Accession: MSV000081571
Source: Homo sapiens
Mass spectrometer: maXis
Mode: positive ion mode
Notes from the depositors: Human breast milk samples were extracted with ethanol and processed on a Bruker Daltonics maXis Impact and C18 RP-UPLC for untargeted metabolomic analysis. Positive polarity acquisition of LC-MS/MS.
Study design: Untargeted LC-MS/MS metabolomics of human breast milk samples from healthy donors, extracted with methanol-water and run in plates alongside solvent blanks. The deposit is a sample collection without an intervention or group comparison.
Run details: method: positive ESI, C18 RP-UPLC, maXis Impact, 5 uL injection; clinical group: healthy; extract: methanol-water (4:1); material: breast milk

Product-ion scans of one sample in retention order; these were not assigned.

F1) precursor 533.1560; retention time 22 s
362.096 <100>; 272.065 <36>; 353.091 <34>; 191.038 <31>; 281.069 <26>; 182.033 <23>
263.059 <20>; 200.044 <20>; 321.052 <11>; 363.101 <10>; 344.087 <10>; 279.037 <9>
261.027 <9>; 332.086 <7>; 381.070 <5>; 363.063 <4>; 161.029 <4>; 251.057 <3>
280.042 <3>; 201.009 <3>; 242.051 <3>; 354.098 <3>; 273.067 <3>; 209.050 <3>
302.078 <3>; 333.043 <2>; 170.035 <2>; 293.067 <2>

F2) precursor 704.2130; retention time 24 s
365.105 <100>; 362.097 <37>; 163.060 <13>; 325.112 <6>; 366.108 <6>; 353.092 <5>
145.050 <5>; 363.099 <3>; 281.073 <3>; 272.066 <3>

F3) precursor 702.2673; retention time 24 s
362.096 <100>; 163.060 <49>; 325.114 <17>; 353.090 <15>; 145.050 <15>; 365.106 <10>
363.099 <9>; 281.068 <6>; 272.065 <5>; 343.123 <5>; 263.059 <4>; 164.063 <3>
344.088 <3>; 127.040 <3>; 191.037 <3>; 326.115 <2>; 200.042 <2>; 85.028 <2>

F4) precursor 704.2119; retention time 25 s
365.106 <100>; 362.097 <37>; 163.060 <15>; 366.109 <7>; 353.092 <6>; 325.113 <5>
145.049 <4>; 272.067 <3>; 363.099 <3>

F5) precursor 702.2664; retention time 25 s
362.097 <100>; 163.060 <44>; 325.113 <17>; 353.092 <15>; 145.050 <13>; 365.105 <10>
363.098 <6>; 343.124 <6>; 272.066 <5>; 281.070 <5>; 263.059 <4>; 127.039 <4>
191.039 <3>; 164.062 <3>; 326.116 <2>; 344.085 <2>

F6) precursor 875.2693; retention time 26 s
362.097 <100>; 533.153 <13>; 363.099 <7>; 353.090 <3>; 364.094 <3>; 533.651 <3>

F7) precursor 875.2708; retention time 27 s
362.097 <100>; 533.155 <13>; 363.098 <7>; 533.651 <5>; 353.090 <4>; 364.093 <3>

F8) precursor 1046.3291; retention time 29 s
362.097 <100>; 533.154 <47>; 533.656 <17>; 365.105 <14>; 363.097 <8>; 325.114 <7>
163.060 <6>; 534.160 <4>; 343.126 <4>; 535.151 <3>; 360.150 <3>; 534.659 <3>
326.119 <2>; 366.107 <2>

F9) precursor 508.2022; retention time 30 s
120.081 <100>; 166.086 <62>; 365.104 <15>; 121.083 <8>; 167.089 <7>; 149.058 <6>
85.031 <3>; 103.053 <3>; 145.050 <3>; 264.071 <2>; 91.041 <2>

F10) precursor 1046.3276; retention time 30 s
362.096 <100>; 533.154 <42>; 533.658 <16>; 365.104 <11>; 363.096 <6>; 534.156 <6>
343.124 <5>; 325.113 <5>; 163.062 <3>; 534.657 <3>; 364.094 <2>

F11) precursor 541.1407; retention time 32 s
277.000 <100>; 397.048 <45>; 97.029 <31>; 379.032 <19>; 370.085 <16>; 145.051 <14>
174.968 <14>; 190.017 <13>; 295.009 <13>; 398.051 <12>; 288.996 <10>; 439.042 <9>
275.005 <8>; 281.069 <8>; 377.030 <8>; 349.133 <8>; 381.070 <8>; 337.034 <7>
140.067 <7>; 229.973 <7>; 337.991 <7>; 307.008 <7>; 352.070 <6>; 253.009 <6>
163.059 <6>; 91.041 <6>; 216.986 <6>; 192.971 <6>

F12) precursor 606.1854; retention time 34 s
362.096 <100>; 264.064 <43>; 435.123 <33>; 263.064 <26>; 353.094 <23>; 281.070 <22>
332.086 <18>; 255.063 <17>; 344.086 <16>; 279.040 <15>; 321.059 <14>; 272.068 <14>
173.036 <11>; 365.109 <11>; 264.188 <9>; 257.066 <9>; 98.974 <8>; 140.019 <8>
262.085 <8>; 261.034 <8>; 485.094 <7>; 266.064 <7>; 136.068 <7>; 242.054 <7>
265.013 <7>; 206.070 <7>; 354.099 <7>; 436.128 <7>

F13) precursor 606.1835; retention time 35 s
362.096 <100>; 200.045 <32>; 264.070 <30>; 191.042 <20>; 435.124 <20>; 426.122 <13>
353.091 <13>; 182.036 <13>; 281.077 <10>; 436.127 <10>; 192.043 <10>; 263.058 <9>
269.022 <9>; 279.040 <9>; 363.102 <8>; 257.048 <7>; 274.074 <7>; 321.043 <7>
272.054 <7>; 255.058 <7>; 364.088 <7>; 365.109 <7>; 344.080 <6>; 277.057 <6>
430.077 <6>; 426.079 <6>; 161.016 <6>; 388.131 <6>

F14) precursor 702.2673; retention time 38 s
362.097 <100>; 163.060 <36>; 353.094 <16>; 145.049 <14>; 325.114 <13>; 365.107 <12>
272.066 <10>; 281.070 <9>; 263.059 <8>; 343.127 <5>; 363.098 <4>; 344.085 <4>
127.038 <4>; 321.051 <3>; 164.065 <3>; 91.037 <2>

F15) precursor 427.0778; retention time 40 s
279.039 <100>; 261.025 <64>; 189.007 <26>; 219.016 <23>; 158.995 <16>; 321.044 <15>
237.029 <13>; 194.994 <11>; 170.997 <11>; 124.993 <10>; 195.020 <10>; 231.017 <9>
201.009 <9>; 191.035 <8>; 197.060 <7>; 272.068 <7>; 297.051 <7>; 182.039 <7>
365.140 <7>; 116.028 <7>; 185.015 <7>; 395.105 <6>; 399.106 <6>; 265.027 <6>
217.994 <6>; 263.034 <6>; 201.045 <6>; 145.008 <6>

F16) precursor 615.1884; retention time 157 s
337.105 <100>; 338.109 <19>; 301.071 <10>; 469.484 <5>; 323.066 <4>; 435.007 <4>
147.071 <4>; 302.070 <4>; 382.038 <4>; 337.177 <4>; 189.039 <4>; 511.959 <3>
494.958 <3>; 419.944 <3>; 497.986 <3>; 419.059 <3>; 485.017 <3>; 324.061 <3>
422.023 <3>; 425.879 <3>; 516.536 <3>; 480.960 <3>; 508.848 <3>; 340.035 <3>
392.116 <3>; 271.032 <3>; 405.011 <3>; 610.223 <3>

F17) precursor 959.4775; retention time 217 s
286.176 <100>; 211.144 <19>; 287.176 <14>; 183.148 <13>; 189.123 <9>; 858.393 <6>
858.666 <5>; 858.911 <5>; 385.247 <5>; 212.149 <4>; 805.108 <3>; 826.381 <3>
859.171 <3>; 773.355 <3>; 821.410 <3>; 357.176 <3>; 859.411 <3>; 887.950 <3>
930.924 <3>; 889.172 <3>; 288.182 <3>; 401.237 <2>; 186.124 <2>; 672.306 <2>
766.024 <2>; 673.325 <2>

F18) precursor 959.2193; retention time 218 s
286.176 <100>; 183.150 <27>; 211.146 <23>; 287.181 <13>; 189.123 <10>; 212.147 <9>
385.246 <7>; 858.907 <6>; 858.655 <6>; 858.401 <6>; 825.878 <4>; 774.949 <4>
930.914 <4>; 859.402 <4>; 788.116 <3>; 143.121 <3>; 184.148 <3>; 729.352 <3>
440.213 <3>; 760.343 <3>; 830.637 <3>; 288.181 <3>; 731.882 <3>; 714.503 <3>
825.612 <2>; 887.944 <2>; 863.669 <2>

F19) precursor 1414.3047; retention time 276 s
310.213 <100>; 183.150 <71>; 423.298 <65>; 1414.299 <64>; 213.161 <58>; 211.144 <51>
552.312 <39>; 226.119 <35>; 354.177 <34>; 453.243 <33>; 1361.521 <32>; 862.478 <28>
185.165 <27>; 1361.265 <26>; 395.298 <26>; 1143.658 <23>; 311.214 <21>; 1362.014 <21>
424.303 <20>; 1144.658 <19>; 863.482 <18>; 415.252 <17>; 1361.031 <16>; 1361.757 <16>
1308.472 <16>; 762.434 <14>; 776.454 <14>; 663.390 <13>

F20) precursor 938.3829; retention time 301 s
226.118 <100>; 211.145 <60>; 183.148 <47>; 453.248 <29>; 624.372 <25>; 436.251 <23>
511.288 <19>; 354.174 <19>; 323.170 <18>; 640.372 <18>; 169.132 <17>; 227.123 <17>
282.180 <16>; 198.125 <15>; 217.131 <15>; 598.301 <15>; 327.168 <15>; 110.074 <14>
136.074 <14>; 437.215 <13>; 298.174 <12>; 325.187 <12>; 261.128 <11>; 507.226 <11>
101.072 <11>; 268.163 <11>; 115.087 <11>; 410.240 <11>

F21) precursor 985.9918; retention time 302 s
226.118 <100>; 211.143 <48>; 183.149 <42>; 436.255 <34>; 640.379 <28>; 354.179 <27>
323.170 <25>; 198.124 <24>; 624.372 <24>; 697.367 <21>; 110.071 <21>; 511.287 <19>
640.881 <18>; 598.304 <18>; 507.222 <17>; 309.156 <17>; 245.127 <16>; 905.482 <15>
862.471 <15>; 226.151 <15>; 227.122 <15>; 325.188 <15>; 922.475 <15>; 583.840 <15>
327.168 <15>; 753.447 <15>; 641.379 <14>; 356.189 <13>

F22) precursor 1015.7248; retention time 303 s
226.120 <100>; 183.149 <74>; 211.143 <71>; 436.253 <43>; 354.179 <37>; 624.370 <32>
323.173 <28>; 198.124 <26>; 325.185 <23>; 309.156 <23>; 640.370 <21>; 261.123 <21>
110.072 <20>; 226.155 <20>; 507.224 <18>; 169.131 <18>; 946.535 <18>; 640.881 <16>
101.071 <16>; 566.328 <15>; 448.239 <15>; 245.125 <15>; 212.147 <15>; 129.102 <15>
453.244 <15>; 324.230 <15>; 365.207 <15>; 625.366 <15>

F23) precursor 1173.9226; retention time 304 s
226.119 <100>; 211.145 <35>; 323.170 <32>; 129.102 <31>; 436.257 <28>; 640.360 <25>
198.123 <25>; 1059.609 <22>; 200.135 <22>; 511.294 <21>; 339.209 <21>; 227.118 <21>
507.222 <19>; 137.081 <19>; 341.179 <18>; 226.158 <18>; 136.076 <17>; 1172.071 <17>
640.885 <17>; 574.835 <16>; 183.147 <16>; 1016.043 <15>; 257.129 <15>; 529.298 <14>
157.130 <14>; 110.071 <14>; 835.514 <14>; 430.254 <13>

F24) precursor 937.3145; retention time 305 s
226.118 <100>; 211.142 <65>; 183.149 <49>; 436.255 <29>; 323.174 <24>; 198.126 <23>
340.162 <22>; 245.131 <19>; 169.097 <19>; 327.172 <19>; 453.248 <17>; 169.134 <17>
354.175 <16>; 624.365 <16>; 226.153 <16>; 697.370 <16>; 776.458 <16>; 598.313 <15>
423.227 <15>; 205.116 <15>; 212.138 <15>; 257.129 <15>; 217.135 <15>; 227.122 <14>
625.371 <14>; 470.261 <14>; 242.153 <14>; 581.281 <13>

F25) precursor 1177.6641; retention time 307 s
226.120 <100>; 183.148 <46>; 341.176 <23>; 136.076 <21>; 511.280 <20>; 323.168 <18>
211.145 <17>; 436.257 <15>; 101.069 <15>; 624.369 <13>; 905.486 <13>; 344.198 <11>
110.070 <11>; 327.167 <10>; 242.149 <10>; 201.121 <10>; 276.136 <9>; 566.333 <9>
454.256 <9>; 640.387 <9>; 578.289 <9>; 721.409 <9>; 507.217 <8>; 339.209 <8>
887.459 <8>; 890.066 <8>; 227.120 <8>; 475.787 <8>

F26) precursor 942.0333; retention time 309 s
226.118 <100>; 211.147 <41>; 323.168 <23>; 115.087 <16>; 183.151 <15>; 436.256 <13>
598.300 <13>; 268.169 <12>; 453.241 <11>; 812.458 <11>; 327.169 <11>; 226.153 <11>
624.370 <11>; 120.084 <11>; 337.150 <11>; 396.223 <10>; 339.203 <10>; 198.120 <10>
437.261 <9>; 342.180 <9>; 663.390 <9>; 367.238 <9>; 532.307 <8>; 101.069 <8>
242.161 <8>; 282.182 <8>; 324.188 <8>; 227.125 <8>

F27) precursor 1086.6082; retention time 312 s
226.119 <100>; 436.254 <58>; 211.144 <56>; 286.140 <55>; 183.148 <50>; 399.225 <44>
381.213 <42>; 268.130 <39>; 624.371 <34>; 323.172 <31>; 354.175 <30>; 598.299 <27>
453.242 <25>; 511.289 <24>; 862.481 <21>; 408.266 <20>; 371.229 <20>; 309.156 <20>
327.167 <18>; 697.372 <18>; 257.126 <18>; 507.220 <18>; 198.126 <17>; 946.531 <17>
339.203 <16>; 197.130 <15>; 205.116 <15>; 356.191 <14>

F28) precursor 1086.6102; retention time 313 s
226.119 <100>; 286.140 <54>; 183.149 <52>; 268.129 <50>; 436.259 <40>; 381.215 <37>
399.221 <35>; 211.143 <33>; 198.126 <26>; 624.369 <24>; 323.172 <24>; 327.168 <22>
354.181 <19>; 511.286 <19>; 371.229 <17>; 862.481 <17>; 1059.618 <17>; 697.371 <16>
185.092 <14>; 493.275 <14>; 1060.602 <14>; 507.220 <13>; 339.199 <12>; 422.242 <12>
598.305 <12>; 257.124 <12>; 453.243 <12>; 625.374 <12>

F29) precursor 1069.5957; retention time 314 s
226.117 <100>; 183.149 <41>; 211.143 <37>; 354.176 <35>; 198.125 <27>; 453.246 <25>
470.249 <24>; 323.173 <23>; 339.208 <23>; 169.135 <22>; 624.369 <21>; 511.288 <20>
440.252 <20>; 640.375 <19>; 663.408 <19>; 197.126 <19>; 862.479 <18>; 533.304 <18>
598.304 <18>; 101.071 <17>; 890.008 <16>; 955.550 <16>; 625.373 <15>; 436.254 <15>
324.231 <15>; 245.130 <15>; 648.439 <14>; 367.235 <14>

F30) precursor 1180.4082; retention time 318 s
226.119 <100>; 436.257 <45>; 453.244 <34>; 183.148 <34>; 211.141 <33>; 367.238 <30>
323.170 <25>; 268.167 <23>; 911.501 <21>; 1059.636 <17>; 624.370 <17>; 1143.647 <17>
227.124 <16>; 198.123 <16>; 511.285 <16>; 169.130 <15>; 212.107 <15>; 226.157 <15>
354.176 <15>; 549.332 <14>; 572.326 <14>; 912.511 <14>; 566.330 <13>; 1144.650 <13>
235.106 <13>; 666.360 <13>; 572.840 <13>; 1030.547 <13>
